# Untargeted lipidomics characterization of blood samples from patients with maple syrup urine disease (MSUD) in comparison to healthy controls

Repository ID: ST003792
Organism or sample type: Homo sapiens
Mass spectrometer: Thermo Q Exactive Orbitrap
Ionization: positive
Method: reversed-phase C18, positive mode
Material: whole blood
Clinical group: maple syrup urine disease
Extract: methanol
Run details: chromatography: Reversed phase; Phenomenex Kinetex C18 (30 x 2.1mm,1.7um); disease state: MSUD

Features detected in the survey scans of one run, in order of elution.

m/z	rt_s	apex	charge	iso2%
759.5342	150	9.0e4	-	-
860.6446	150	9.0e4	-	-
445.3667	150	8.9e4	-	-
832.6152	150	7.8e4	-	-
788.5771	150	6.6e4	-	-
343.2946	150	6.5e4	-	-
734.2499	150	3.2e4	-	-
240.2317	150	3.1e4	-	-
366.3721	151	2.4e5	-	-
713.4966	151	2.4e5	-	-
491.3831	151	1.6e5	-	-
828.6067	151	1.2e5	1	-
179.0635	151	5.6e4	-	-
193.1431	151	2.4e4	-	-
824.5404	152	1.7e5	1	-
770.5319	152	1.2e5	-	-
748.5493	152	1.1e5	-	-
828.5588	152	8.6e4	-	-
856.5750	152	8.3e4	-	-
612.1819	152	6.5e4	-	-
813.5798	152	5.5e4	-	-
759.2210	152	5.1e4	1	-
928.5884	154	2.3e5	-	-
219.1738	154	1.8e5	-	-
702.4966	154	1.3e5	-	-
799.6288	154	7.6e4	-	-
810.5996	154	7.1e4	-	-
1055.2949	154	6.7e4	1	-
803.6582	154	4.4e4	-	-
149.0595	154	3.4e4	-	-
138.1275	154	3.3e4	-	-
512.4149	154	3.2e4	-	-
604.5362	155	1.6e5	-	-
341.3040	155	1.3e5	-	-
393.2891	155	1.1e5	-	-
786.5978	155	6.6e4	-	-
761.5861	155	4.0e4	-	-
269.2104	155	3.1e4	-	-
930.6027	156	1.4e5	-	-
790.5880	156	6.3e4	1	-
369.3511	156	4.5e4	-	-
227.2003	156	4.0e4	-	-
653.5489	158	2.0e5	-	-
551.5019	158	1.7e5	-	-
427.3776	158	9.9e4	-	-
822.5604	159	2.1e5	-	-
425.3614	159	1.3e5	-	-
702.5351	159	9.0e4	-	-
745.5855	159	8.1e4	-	-
538.1623	159	5.9e4	-	-
264.2679	160	1.1e5	-	-
172.1329	160	4.2e4	-	-
155.1540	161	2.1e5	-	-
626.2137	161	1.8e5	-	-
865.5748	161	1.1e5	-	-
657.2322	164	2.1e5	-	-
728.5187	164	2.0e5	-	-
825.5815	164	1.2e5	-	-
175.0895	164	6.3e4	-	-
153.0906	164	5.9e4	-	-
728.5536	165	1.8e5	-	-
152.1431	165	6.9e4	-	-
264.1445	165	4.7e4	-	-
606.5511	166	2.0e5	-	-
860.6142	168	1.9e5	-	-
190.1418	169	2.3e5	-	-
685.2023	170	7.0e4	-	-
1446.0773	173	1.9e5	-	-
329.0049	175	9.4e4	-	-
179.0634	176	1.1e5	-	-
339.3448	176	6.6e4	-	-
361.2730	178	1.8e5	-	-
609.5262	178	1.5e5	-	-
226.1198	178	1.4e5	-	-
294.3150	178	1.3e5	-	-
389.3040	178	8.0e4	-	-
850.6268	179	8.2e4	-	-
267.1715	180	1.0e5	-	-
269.2469	180	5.6e4	-	-
696.6489	181	2.3e5	-	-
367.3352	181	1.8e5	-	-
676.2327	181	1.2e5	-	-
337.2731	183	2.0e5	-	-
309.2267	183	8.4e4	-	-
900.6826	184	1.5e5	-	-
199.1804	184	5.6e4	-	-
333.2995	185	6.7e4	-	-
724.5265	186	1.1e5	-	-
856.6809	186	1.1e5	-	-
202.9690	186	5.3e4	-	-
759.2193	188	2.3e5	-	-
858.6385	188	1.7e5	-	-
688.5854	188	1.6e5	-	-
477.3681	188	9.6e4	-	-
207.1590	188	5.9e4	-	-
860.6541	190	1.4e5	-	-
439.3817	190	8.4e4	-	-
373.3218	190	7.8e4	-	-
988.7694	191	1.3e5	-	-
152.0472	191	4.7e4	-	-
722.6063	193	2.3e5	-	-
341.3045	193	2.2e5	-	-
184.0817	193	1.6e5	-	-
878.7408	193	1.5e5	-	-
394.3524	193	1.5e5	-	-
945.7847	193	1.3e5	-	-
274.2736	193	9.0e4	-	-
350.3263	193	8.4e4	-	-
430.3755	193	8.4e4	-	-
377.3256	193	7.3e4	-	-
615.4863	193	7.3e4	-	-
1006.7799	194	2.2e5	-	-
930.7709	194	1.7e5	-	-
1469.0135	194	1.7e5	-	-
723.7321	194	1.6e5	-	-
550.4673	194	8.6e4	-	-
742.5365	194	7.9e4	-	-
368.4248	194	7.6e4	-	-
464.3732	195	1.3e5	-	-
413.2659	195	1.2e5	-	-
450.3573	195	8.7e4	-	-
429.2398	195	7.8e4	-	-
617.1795	195	7.7e4	-	-
245.1857	195	5.9e4	-	-
263.1701	196	2.1e5	-	-
203.1126	196	1.6e5	-	-
200.0591	196	9.2e4	-	-
260.1167	196	8.5e4	-	-
202.0924	196	5.3e4	-	-
601.4868	196	4.7e4	-	-
668.6182	198	1.4e5	-	-
217.1043	198	1.3e5	-	-
682.6720	198	1.1e5	-	-
273.1670	198	9.8e4	-	-
279.2316	199	2.3e5	-	-
884.7435	199	2.0e5	-	-
703.5415	199	1.2e5	-	-
812.6704	199	9.2e4	-	-
813.5471	199	5.3e4	-	-
240.2323	199	5.1e4	-	-
284.3310	199	4.2e4	-	-
211.1329	199	4.1e4	-	-
269.2473	199	4.1e4	-	-
225.1077	199	3.9e4	-	-
752.6867	200	2.3e5	-	-
864.7638	200	2.1e5	1	-
680.5973	200	1.6e5	1	-
766.7023	200	1.2e5	-	-
686.5567	200	8.8e4	-	-
261.1307	200	6.2e4	-	-
741.5251	200	4.1e4	-	-
895.7370	202	4.3e4	-	-
279.1482	202	3.1e4	-	-
862.7478	203	1.6e5	1	-
1054.2964	203	5.4e4	1	-
914.7810	204	2.1e5	1	-
931.8085	204	5.3e4	-	-
429.3724	206	2.0e5	-	-
183.1016	206	5.4e4	-	-
660.6144	206	4.4e4	-	-
213.1123	206	2.8e4	-	-
212.1283	206	2.6e4	-	-
516.2085	207	5.1e4	-	-
290.1597	207	4.3e4	-	-
199.0012	207	4.2e4	-	-
804.7096	208	9.7e4	1	-
358.2409	208	5.9e4	-	-
330.2096	208	5.6e4	-	-
685.6341	208	4.8e4	-	-
808.5846	208	3.3e4	-	-
210.0843	208	2.7e4	-	-
156.1578	210	4.6e4	-	-
228.1595	210	4.0e4	-	-
480.3953	211	6.7e4	-	-
366.3364	211	6.6e4	-	-
674.6277	211	5.7e4	-	-
284.9721	212	1.9e5	-	-
967.8469	212	1.7e5	-	-
507.4236	212	1.3e5	-	-
300.9460	212	8.3e4	-	-
534.4515	212	7.8e4	-	-
239.1277	212	4.0e4	-	-
268.9982	213	2.3e5	-	-
546.9548	213	1.0e5	-	-
483.4076	213	9.4e4	-	-
433.3312	213	9.3e4	-	-
530.9815	213	9.1e4	-	-
571.4606	213	8.3e4	-	-
464.9523	213	7.5e4	-	-
508.4572	213	7.2e4	-	-
202.9692	213	6.6e4	-	-
137.0961	213	6.2e4	-	-
196.1332	213	5.6e4	-	-
151.0965	213	4.8e4	-	-
218.9438	215	1.8e5	-	-
523.4720	215	1.6e5	-	-
726.5708	215	1.3e5	-	-
682.5458	215	9.9e4	-	-
415.2113	215	9.0e4	-	-
227.2005	215	5.9e4	-	-
